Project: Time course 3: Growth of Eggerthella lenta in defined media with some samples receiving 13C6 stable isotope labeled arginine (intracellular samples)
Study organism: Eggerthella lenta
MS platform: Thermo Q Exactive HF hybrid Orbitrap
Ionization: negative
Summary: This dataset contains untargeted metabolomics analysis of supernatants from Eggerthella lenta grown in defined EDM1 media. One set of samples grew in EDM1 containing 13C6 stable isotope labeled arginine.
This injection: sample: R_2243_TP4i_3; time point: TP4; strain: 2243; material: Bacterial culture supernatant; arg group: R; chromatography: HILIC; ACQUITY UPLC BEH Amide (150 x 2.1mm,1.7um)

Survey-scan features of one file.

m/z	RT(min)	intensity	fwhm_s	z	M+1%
140.9861	4.80	5.3e4	6	-	-
388.8420	4.80	3.2e4	61	-	-
281.0361	4.80	3.0e4	4	-	-
370.8395	4.80	1.4e4	30	-	-
118.0510	4.82	1.4e5	56	-	-
130.0510	4.82	1.3e5	33	-	-
116.0718	4.82	1.1e5	242	-	-
122.8941	4.82	7.7e4	65	-	-
170.8842	4.82	6.9e4	69	-	-
137.0357	4.82	4.5e4	36	-	-
307.8562	4.82	4.2e4	76	-	-
147.9420	4.82	3.4e4	78	-	-
124.8912	4.82	2.5e4	65	-	-
205.9234	4.82	2.2e4	17	-	-
104.9281	4.82	2.0e4	36	-	-
133.0507	4.82	1.8e4	9	-	-
214.8924	4.82	1.8e4	13	-	-
110.0248	4.82	1.5e4	8	-	-
163.9083	4.82	1.5e4	34	-	-
324.8465	4.82	1.3e4	48	-	-
241.9141	4.82	1.3e4	7	-	-
268.8661	4.82	1.2e4	13	-	-
345.8197	4.82	1.2e4	33	-	-
189.9317	4.83	1.7e5	82	-	-
91.0195	4.83	5.7e4	10	-	-
338.8593	4.83	4.8e4	55	-	-
173.1045	4.83	3.5e4	61	-	-
190.9759	4.83	3.3e4	12	-	-
135.0313	4.83	2.8e4	4	-	-
113.0075	4.83	2.7e4	12	-	-
146.9713	4.83	2.6e4	11	-	-
212.1309	4.83	2.4e4	40	-	-
131.0826	4.83	2.1e4	63	-	-
334.8638	4.83	1.8e4	48	-	-
223.9121	4.83	1.8e4	39	-	-
285.1265	4.83	1.8e4	7	-	-
216.8839	4.83	1.5e4	6	-	-
241.9663	4.83	1.5e4	26	-	-
126.0561	4.83	1.5e4	14	-	-
95.0252	4.83	1.2e4	22	-	-
355.8498	4.84	1.8e4	45	-	-
329.0854	4.87	9.9e4	5	-	-
135.0107	4.87	6.6e4	13	-	-
275.9061	4.87	3.9e4	121	-	-
148.9390	4.87	2.6e4	59	-	-
91.0003	4.87	2.0e4	13	-	-
302.0663	4.87	1.9e4	5	-	-
190.9182	4.87	1.7e4	22	-	-
190.9208	4.87	1.5e4	14	-	-
211.9147	4.87	1.3e4	11	-	-
366.0148	4.87	1.2e4	4	-	-
124.9840	4.88	2.4e4	40	-	-
359.1252	4.88	2.3e4	3	-	-
277.8771	4.88	1.3e4	60	-	-
196.9219	4.89	1.6e4	32	-	-
135.0106	4.90	6.2e4	14	-	-
140.9861	4.90	5.2e4	7	-	-
146.9414	4.90	2.6e4	9	-	-
90.9872	4.92	4.7e4	8	-	-
91.0065	4.94	3.2e4	13	-	-
190.9790	4.95	2.4e4	15	-	-
214.8251	4.95	2.1e4	9	-	-
113.0087	4.95	2.0e4	11	-	-
191.9795	4.95	1.4e4	7	-	-
136.9098	4.97	5.3e4	21	-	-
357.8264	4.97	1.7e4	53	-	-
484.7906	4.98	1.3e4	46	-	-
112.0404	4.98	1.2e4	27	-	-
390.8379	4.99	1.5e4	47	-	-
164.0354	4.99	1.4e4	132	-	-
336.8590	5.00	1.3e5	69	-	-
90.9875	5.00	5.2e4	5	-	-
155.8742	5.00	2.4e4	74	-	-
145.0255	5.00	1.8e4	4	-	-
140.9861	5.01	5.8e4	13	-	-
387.2871	5.01	1.3e4	5	-	-
213.8835	5.03	6.3e4	69	-	-
91.0202	5.03	5.3e4	11	-	-
61.9975	5.03	4.2e4	11	-	-
214.8917	5.03	1.6e4	5	-	-
189.9082	5.03	1.2e4	10	-	-
125.8731	5.04	1.4e4	34	-	-
130.0510	5.05	1.3e5	8	-	-
187.9099	5.05	3.2e4	8	-	-
214.9397	5.05	3.0e4	11	-	-
212.1335	5.05	2.4e4	11	-	-
335.8623	5.05	2.3e4	61	-	-
189.8540	5.05	2.0e4	12	-	-
162.0232	5.05	1.7e4	29	-	-
146.9327	5.05	1.7e4	16	-	-
206.9219	5.05	1.7e4	53	-	-
187.8508	5.05	1.6e4	14	-	-
190.9208	5.05	1.5e4	10	-	-
241.8929	5.05	1.3e4	7	-	-
123.9020	5.06	4.2e4	78	-	-
353.8491	5.06	3.4e4	52	-	-
161.0456	5.06	2.2e4	64	-	-
136.8945	5.06	1.4e4	13	-	-
261.8926	5.08	2.4e4	10	-	-
403.8317	5.08	2.4e4	83	-	-
189.8093	5.08	2.0e4	22	-	-
482.7900	5.08	1.9e4	47	-	-
101.9520	5.08	1.7e4	34	-	-
218.0858	5.08	1.6e4	16	-	-
74.0248	5.08	1.2e4	121	-	-
340.8550	5.09	1.6e4	37	-	-
75.0088	5.10	8.2e4	7	-	-
99.0088	5.10	2.9e4	7	-	-
248.9339	5.10	2.9e4	6	-	-
255.8957	5.10	2.8e4	6	-	-
176.9492	5.10	2.3e4	7	-	-
194.1034	5.10	1.6e4	3	-	-
187.8711	5.10	1.6e4	51	-	-
183.9107	5.10	1.6e4	6	-	-
187.9813	5.10	1.5e4	9	-	-
328.8288	5.10	1.3e4	7	-	-
233.1045	5.10	1.2e4	22	-	-
111.0200	5.11	1.5e5	34	-	-
187.8135	5.11	3.2e4	42	-	-
282.9145	5.11	3.0e4	6	-	-
275.8799	5.11	3.0e4	42	-	-
212.0176	5.11	2.4e4	63	-	-
229.8743	5.11	2.4e4	28	-	-
343.8205	5.11	1.7e4	35	-	-
125.8991	5.11	1.5e4	24	-	-
212.0634	5.11	1.5e4	44	-	-
190.9387	5.11	1.5e4	20	-	-
205.8399	5.11	1.4e4	52	-	-
192.9109	5.13	2.6e4	65	-	-
155.8971	5.13	2.4e4	53	-	-
207.8369	5.13	1.3e4	27	-	-
199.8869	5.14	8.7e4	86	-	-
91.0192	5.16	5.2e4	10	-	-
103.9202	5.16	3.0e4	24	-	-
195.8946	5.16	2.0e4	50	-	-
130.0510	5.17	1.6e5	10	-	-
87.0088	5.17	7.0e4	13	-	-
61.9970	5.17	4.2e4	20	-	-
326.8303	5.17	3.1e4	36	-	-
141.0306	5.17	3.1e4	48	-	-
187.9079	5.17	2.9e4	15	-	-
207.0512	5.17	2.1e4	36	-	-
387.8432	5.17	1.7e4	34	-	-
212.0870	5.17	1.3e4	8	-	-
116.9286	5.19	1.9e5	19	-	-
111.0200	5.19	1.6e5	14	-	-
153.9000	5.19	6.7e4	70	-	-
135.0107	5.19	5.0e4	14	-	-
187.8163	5.19	2.4e4	4	-	-
190.8827	5.19	2.0e4	5	-	-
189.9054	5.19	1.9e4	21	-	-
236.9009	5.19	1.8e4	43	-	-
297.8275	5.19	1.8e4	26	-	-
214.8253	5.19	1.7e4	5	-	-
146.9076	5.19	1.4e4	4	-	-
241.1197	5.19	1.3e4	4	-	-
271.9215	5.19	1.3e4	39	-	-
316.8015	5.19	1.2e4	24	-	-
100.9051	5.22	1.3e4	16	-	-
404.8466	5.24	1.6e4	57	-	-
89.0245	5.25	2.0e5	12	-	-
140.9861	5.25	5.3e4	4	-	-
119.0350	5.25	4.5e4	17	-	-
186.8643	5.25	2.6e4	37	-	-
146.9720	5.25	1.8e4	11	-	-
162.9400	5.25	1.4e4	51	-	-
385.8452	5.26	1.9e4	57	-	-
214.9357	5.26	1.6e4	14	-	-
91.0002	5.29	2.2e4	5	-	-
146.9330	5.29	1.7e4	8	-	-
130.0510	5.30	1.6e5	12	-	-
124.9840	5.33	1.2e5	15	-	-
274.1123	5.33	1.6e4	9	-	-
91.0004	5.34	2.2e4	10	-	-
90.9874	5.35	5.0e4	9	-	-
554.7542	5.35	1.4e4	19	-	-
170.9969	5.36	2.3e4	5	-	-
212.0634	5.36	1.6e4	67	-	-
143.0543	5.36	1.4e4	41	-	-
335.1996	5.39	2.0e4	4	-	-
145.0255	5.40	2.0e4	3	-	-
146.9415	5.40	1.5e4	5	-	-
61.9792	5.41	4.7e4	23	-	-
871.5874	5.41	2.2e4	4	-	-
175.9813	5.43	7.8e4	42	-	-
90.9880	5.43	5.8e4	7	-	-
135.0106	5.43	4.0e4	37	-	-
189.8112	5.43	1.7e4	18	-	-
305.1081	5.43	1.5e4	15	-	-
100.9051	5.43	1.5e4	16	-	-
61.9796	5.44	4.2e4	8	-	-
212.0205	5.44	2.3e4	11	-	-
91.0069	5.47	2.3e4	11	-	-
146.9708	5.47	1.5e4	5	-	-
118.0510	5.49	1.2e5	5	-	-
212.1303	5.49	2.1e4	11	-	-
148.0438	5.50	3.7e4	32	-	-
226.0909	5.50	3.0e4	5	-	-
151.0262	5.52	5.9e4	4	-	-
248.0802	5.52	3.0e4	6	2	34
